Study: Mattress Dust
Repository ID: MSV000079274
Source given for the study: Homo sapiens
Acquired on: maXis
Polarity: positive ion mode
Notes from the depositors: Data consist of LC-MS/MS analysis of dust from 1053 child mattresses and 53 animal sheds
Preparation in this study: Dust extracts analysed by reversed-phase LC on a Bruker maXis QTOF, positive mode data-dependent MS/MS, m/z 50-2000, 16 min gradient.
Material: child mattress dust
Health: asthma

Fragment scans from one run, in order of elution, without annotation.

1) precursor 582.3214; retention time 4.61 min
Minor (below 10%): m/z 580.8062, 580.3215, 579.8115, 579.3132, 567.2909, 221.1385, 188.1014, 178.1141, 177.1130, 166.0888, 144.0757, 133.0856, 122.0654
Major (above 50% of base peak): m/z 582.3215

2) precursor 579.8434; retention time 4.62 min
Moderate (10-50%): m/z 569.3023, 523.2686, 507.2827, 481.2444, 419.2278, 221.1375, 210.1153, 188.1019, 155.0995, 102.0666
Major (above 50% of base peak): m/z 177.1117, 166.0892, 144.0770, 133.0861

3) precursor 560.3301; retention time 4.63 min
Moderate (10-50%): m/z 144.0768, 124.0788, 102.0652
Major (above 50% of base peak): m/z 133.0862

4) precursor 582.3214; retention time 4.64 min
Minor (below 10%): m/z 580.3118, 579.8143, 579.3231, 221.1317, 177.1126, 166.0906, 133.0857, 124.0777
Major (above 50% of base peak): m/z 582.3198

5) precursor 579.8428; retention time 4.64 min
Moderate (10-50%): m/z 221.1362, 188.0994, 166.0903, 144.0746, 134.0883, 102.0644
Major (above 50% of base peak): m/z 177.1110, 133.0857

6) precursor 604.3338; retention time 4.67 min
Minor (below 10%): m/z 602.3325, 601.8314, 601.3250, 479.2397, 419.2252, 221.1389, 188.1059, 177.1109, 166.0899, 144.0758, 134.0878, 133.0864, 122.0644
Major (above 50% of base peak): m/z 604.3340

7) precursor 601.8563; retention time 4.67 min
Moderate (10-50%): m/z 595.3381, 221.1388, 210.1105, 155.0954, 102.0666
Major (above 50% of base peak): m/z 188.1009, 177.1116, 166.0880, 144.0776, 133.0861

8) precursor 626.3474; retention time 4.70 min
Minor (below 10%): m/z 623.8477, 623.3333, 613.3406, 523.2624, 243.1221, 221.1365, 188.1015, 177.1125, 166.0891, 144.0767, 133.0872
Major (above 50% of base peak): m/z 626.3466

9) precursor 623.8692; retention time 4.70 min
Moderate (10-50%): m/z 309.1889, 265.1661, 221.1410, 188.1014, 144.0762, 134.0870
Major (above 50% of base peak): m/z 177.1106, 166.0896, 133.0862

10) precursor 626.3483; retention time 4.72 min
Minor (below 10%): m/z 623.3531, 210.1156, 177.1111, 166.0896, 124.0799, 102.0687
Moderate (10-50%): m/z 144.0754, 133.0855
Major (above 50% of base peak): m/z 626.3477

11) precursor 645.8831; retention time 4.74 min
Moderate (10-50%): m/z 265.1640, 232.1267, 221.1395, 166.0878
Major (above 50% of base peak): m/z 177.1110, 144.0761, 133.0851

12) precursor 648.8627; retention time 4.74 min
Minor (below 10%): m/z 177.1093, 166.0891, 144.0762
Moderate (10-50%): m/z 133.0854
Major (above 50% of base peak): m/z 648.8611

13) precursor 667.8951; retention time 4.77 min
Moderate (10-50%): m/z 375.2071, 287.1477, 265.1616, 221.1398, 210.1137, 166.0884, 102.0648
Major (above 50% of base peak): m/z 188.1049, 177.1134, 144.0756, 133.0853

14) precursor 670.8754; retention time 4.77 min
Minor (below 10%): m/z 177.1090
Moderate (10-50%): m/z 166.0868, 144.0755, 133.0878
Major (above 50% of base peak): m/z 670.8789

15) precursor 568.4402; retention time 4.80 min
Minor (below 10%): m/z 565.3218
Major (above 50% of base peak): m/z 568.4387

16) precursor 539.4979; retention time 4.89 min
Major (above 50% of base peak): m/z 451.4955, 424.4707

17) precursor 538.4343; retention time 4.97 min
Major (above 50% of base peak): m/z 538.4341

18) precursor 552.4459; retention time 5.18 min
Minor (below 10%): m/z 453.9589, 117.9607
Moderate (10-50%): m/z 115.9647
Major (above 50% of base peak): m/z 552.4471

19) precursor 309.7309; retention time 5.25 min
Moderate (10-50%): m/z 172.1711
Major (above 50% of base peak): m/z 309.7289

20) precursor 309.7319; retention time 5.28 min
Minor (below 10%): m/z 248.2200, 230.2118, 173.1722, 144.1351, 114.1269
Moderate (10-50%): m/z 172.1696
Major (above 50% of base peak): m/z 309.7299

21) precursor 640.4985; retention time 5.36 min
Minor (below 10%): m/z 640.1435
Major (above 50% of base peak): m/z 640.4988

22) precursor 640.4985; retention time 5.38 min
Major (above 50% of base peak): m/z 640.4989

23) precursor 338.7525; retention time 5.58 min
Minor (below 10%): m/z 288.2454, 230.2099, 173.1705, 144.1368
Moderate (10-50%): m/z 172.1701
Major (above 50% of base peak): m/z 338.7518

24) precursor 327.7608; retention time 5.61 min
Minor (below 10%): m/z 306.2626, 288.2525, 248.2202, 130.1223, 114.1279
Moderate (10-50%): m/z 230.2110, 173.1728
Major (above 50% of base peak): m/z 172.1700

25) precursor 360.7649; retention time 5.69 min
Minor (below 10%): m/z 216.1977, 158.1529, 130.1250
Major (above 50% of base peak): m/z 360.7642

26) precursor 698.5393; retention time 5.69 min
Major (above 50% of base peak): m/z 698.5409

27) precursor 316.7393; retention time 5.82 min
Minor (below 10%): m/z 230.2103
Moderate (10-50%): m/z 231.2142, 173.1706
Major (above 50% of base peak): m/z 316.7393, 172.1688

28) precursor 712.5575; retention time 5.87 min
Major (above 50% of base peak): m/z 712.5563

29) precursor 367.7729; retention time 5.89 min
Minor (below 10%): m/z 230.2112, 173.1732, 114.1293
Moderate (10-50%): m/z 172.1694
Major (above 50% of base peak): m/z 367.7734

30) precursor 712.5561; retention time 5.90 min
Major (above 50% of base peak): m/z 712.5547
